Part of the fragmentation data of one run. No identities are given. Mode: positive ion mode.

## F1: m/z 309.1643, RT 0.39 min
(127.073, 24)|(136.062, 34)|(139.073, 100)|(140.078, 2)|(151.073, 61)
(152.078, 1)|(153.088, 2)|(171.099, 19)|(183.099, 24)|(268.104, 7)
(277.139, 3)

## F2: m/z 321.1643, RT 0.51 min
(120.081, 1)|(125.017, 2)|(139.073, 31)|(151.073, 75)|(152.076, 2)
(153.088, 73)|(154.091, 2)|(183.099, 100)|(184.103, 4)|(219.059, 4)
(257.081, 1)|(278.132, 3)|(289.138, 3)|(321.168, 5)

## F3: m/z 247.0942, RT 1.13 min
(81.033, 5)|(81.070, 8)|(83.049, 5)|(85.028, 10)|(85.065, 9)
(93.070, 6)|(95.086, 7)|(101.060, 9)|(113.060, 11)|(139.075, 8)
(211.132, 6)|(228.067, 6)|(229.086, 9)|(247.094, 100)

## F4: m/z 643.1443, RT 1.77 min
(220.990, 16)|(239.000, 7)|(335.036, 5)|(350.024, 16)|(351.031, 31)
(363.032, 7)|(380.034, 6)|(381.042, 100)|(382.045, 12)|(411.052, 78)
(412.056, 10)|(428.055, 9)|(429.061, 20)|(447.071, 5)

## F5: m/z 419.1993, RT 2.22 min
(133.064, 1)|(135.044, 6)|(149.023, 1)|(161.055, 7)|(193.081, 3)
(196.096, 3)|(205.081, 20)|(237.107, 7)|(247.095, 5)|(249.107, 100)
(250.109, 6)|(281.071, 1)|(327.134, 3)|(419.200, 16)

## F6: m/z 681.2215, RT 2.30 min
(128.986, 8)|(131.002, 7)|(146.997, 5)|(225.044, 6)|(263.059, 21)
(279.054, 32)|(281.070, 29)|(297.065, 11)|(299.080, 12)|(409.096, 35)
(439.106, 36)|(457.117, 100)|(458.120, 15)|(475.128, 25)

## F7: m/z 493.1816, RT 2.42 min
(135.044, 35)|(189.091, 14)|(211.008, 64)|(249.070, 73)|(251.066, 31)
(267.081, 100)|(269.030, 44)|(269.076, 41)|(287.040, 71)|(323.107, 36)
(401.086, 38)|(419.097, 29)|(473.175, 100)|(474.178, 16)

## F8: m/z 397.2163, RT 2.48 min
(133.065, 4)|(135.044, 11)|(139.073, 16)|(141.088, 5)|(151.073, 15)
(153.088, 19)|(165.088, 52)|(181.083, 7)|(183.099, 14)|(195.099, 100)
(196.102, 4)|(227.125, 41)|(244.086, 3)|(333.164, 11)

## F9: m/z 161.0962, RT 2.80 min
(91.054, 1)|(103.054, 1)|(105.070, 4)|(107.049, 1)|(120.081, 100)
(133.065, 6)|(133.101, 3)|(146.073, 2)|(161.096, 46)

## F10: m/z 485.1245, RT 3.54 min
(130.065, 7)|(133.065, 5)|(149.060, 39)|(178.042, 13)|(179.070, 13)
(245.024, 15)|(256.016, 6)|(257.024, 100)|(258.028, 7)|(269.025, 6)
(275.035, 12)|(308.128, 6)|(435.087, 5)|(453.098, 5)

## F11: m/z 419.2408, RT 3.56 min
(135.044, 9)|(193.047, 47)|(230.139, 11)|(249.183, 100)|(250.186, 9)
(253.086, 10)|(254.089, 10)|(313.107, 29)|(314.111, 31)|(378.051, 32)
(386.254, 21)|(400.270, 11)|(401.194, 12)|(419.243, 66)

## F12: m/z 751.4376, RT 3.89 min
(247.167, 25)|(248.170, 2)|(387.214, 100)|(388.218, 15)

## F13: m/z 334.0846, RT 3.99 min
(158.974, 8)|(177.091, 5)|(234.149, 5)|(252.031, 7)|(270.042, 63)
(271.045, 5)|(288.053, 63)|(288.121, 6)|(289.056, 4)|(293.058, 100)
(294.061, 9)|(311.069, 19)|(316.118, 10)|(334.084, 15)

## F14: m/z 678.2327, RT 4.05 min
(133.065, 5)|(138.055, 4)|(149.060, 9)|(150.055, 32)|(179.070, 3)
(187.075, 31)|(306.112, 100)|(307.116, 11)|(314.102, 14)|(316.118, 7)
(324.123, 47)|(325.126, 5)|(464.148, 3)|(500.171, 6)

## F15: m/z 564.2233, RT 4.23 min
(187.076, 15)|(203.070, 7)|(248.070, 7)|(266.081, 100)|(267.085, 8)
(288.102, 7)|(306.113, 38)|(315.101, 10)|(317.117, 7)|(324.123, 67)
(325.126, 8)|(342.134, 83)|(343.137, 10)|(367.179, 13)

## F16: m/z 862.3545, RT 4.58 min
(334.996, 2)|(336.004, 10)|(345.017, 4)|(374.056, 3)|(390.071, 2)
(391.060, 2)|(392.066, 79)|(393.069, 9)|(419.090, 2)|(446.133, 3)
(448.129, 100)|(449.132, 14)|(622.195, 2)|(665.250, 3)

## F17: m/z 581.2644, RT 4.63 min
(212.972, 47)|(230.983, 50)|(270.042, 65)|(287.045, 36)|(288.053, 72)
(330.127, 20)|(348.138, 50)|(361.134, 24)|(423.134, 87)|(424.141, 91)
(449.149, 20)|(463.165, 100)|(464.170, 26)|(545.244, 51)

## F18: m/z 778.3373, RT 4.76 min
(229.068, 24)|(277.089, 48)|(295.099, 20)|(309.078, 49)|(392.067, 29)
(401.230, 27)|(415.209, 24)|(416.127, 36)|(417.136, 100)|(435.146, 69)
(448.129, 30)|(458.162, 24)|(638.290, 23)|(778.337, 43)

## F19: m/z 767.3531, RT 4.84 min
(156.102, 2)|(168.102, 100)|(169.105, 5)|(175.075, 7)|(210.113, 1)
(342.170, 28)|(343.173, 3)|(384.180, 19)|(385.185, 3)|(406.162, 3)
(419.175, 2)

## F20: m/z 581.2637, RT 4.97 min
(212.972, 13)|(230.983, 15)|(245.047, 9)|(270.042, 33)|(275.058, 13)
(287.045, 12)|(288.053, 38)|(361.133, 12)|(423.134, 49)|(424.141, 100)
(425.144, 12)|(440.244, 10)|(452.136, 14)|(454.152, 16)

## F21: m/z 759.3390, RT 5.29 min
(259.100, 19)|(277.111, 43)|(278.114, 4)|(295.122, 12)|(300.127, 6)
(353.142, 6)|(381.137, 5)|(399.147, 36)|(400.151, 5)|(417.158, 100)
(418.162, 14)|(435.169, 4)|(440.174, 18)|(759.340, 59)

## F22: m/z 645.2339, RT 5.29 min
(95.086, 2)|(334.995, 2)|(336.004, 15)|(344.128, 3)|(345.016, 6)
(350.056, 3)|(362.139, 4)|(374.056, 4)|(392.066, 90)|(393.069, 10)
(448.129, 100)|(449.132, 13)|(474.228, 7)|(475.230, 3)

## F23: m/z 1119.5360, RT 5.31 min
(259.100, 4)|(277.111, 10)|(295.121, 3)|(300.127, 2)|(353.142, 2)
(381.136, 2)|(399.147, 14)|(400.150, 1)|(417.158, 53)|(418.161, 6)
(435.169, 3)|(440.174, 11)|(759.339, 100)|(760.343, 21)

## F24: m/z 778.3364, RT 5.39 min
(229.067, 12)|(275.071, 9)|(276.080, 18)|(277.088, 48)|(294.091, 13)
(295.099, 14)|(309.078, 29)|(371.130, 13)|(398.117, 21)|(399.124, 14)
(416.128, 16)|(417.136, 100)|(435.146, 36)|(778.336, 46)

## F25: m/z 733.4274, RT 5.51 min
(163.037, 14)|(231.172, 4)|(245.151, 27)|(246.155, 2)|(345.149, 2)
(346.152, 2)|(371.219, 28)|(372.223, 4)|(383.183, 1)|(384.186, 2)
(385.198, 100)|(386.202, 15)|(568.277, 1)

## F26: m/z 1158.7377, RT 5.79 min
(95.085, 1)|(252.268, 1)|(264.268, 2)|(270.279, 2)|(282.279, 15)
(283.283, 1)|(300.289, 18)|(301.293, 1)|(318.300, 100)|(319.303, 8)

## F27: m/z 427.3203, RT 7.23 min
(69.070, 74)|(71.049, 100)|(81.070, 28)|(83.086, 35)|(95.086, 41)
(107.086, 22)|(109.101, 31)|(123.117, 27)|(133.101, 22)|(173.096, 18)
(267.175, 23)|(283.169, 19)|(409.310, 33)|(427.325, 63)

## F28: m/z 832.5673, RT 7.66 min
(86.096, 2)|(104.107, 2)|(184.073, 19)|(337.273, 1)|(507.272, 100)
(508.275, 18)

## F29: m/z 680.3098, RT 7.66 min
(288.053, 10)|(364.072, 12)|(412.157, 37)|(421.142, 13)|(438.144, 24)
(440.189, 12)|(448.128, 10)|(465.132, 100)|(466.134, 12)|(539.371, 9)
(609.261, 91)|(610.264, 22)|(637.293, 29)|(680.311, 44)

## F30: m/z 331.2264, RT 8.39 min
(95.049, 48)|(95.086, 32)|(107.086, 32)|(109.101, 100)|(121.101, 35)
(123.044, 50)|(135.117, 44)|(141.055, 51)|(163.148, 45)|(188.055, 37)
(189.164, 42)|(191.179, 46)|(295.206, 49)|(313.217, 72)

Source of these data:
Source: Alternaria
Mass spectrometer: Q Exactive
Method: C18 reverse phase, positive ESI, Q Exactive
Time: 3 weeks
Material: fungal culture extract
Extract: ethyl acetate
Project: Chemical and Genetic Fungal Diversity
Tags: LCMS, ALTERNARIA
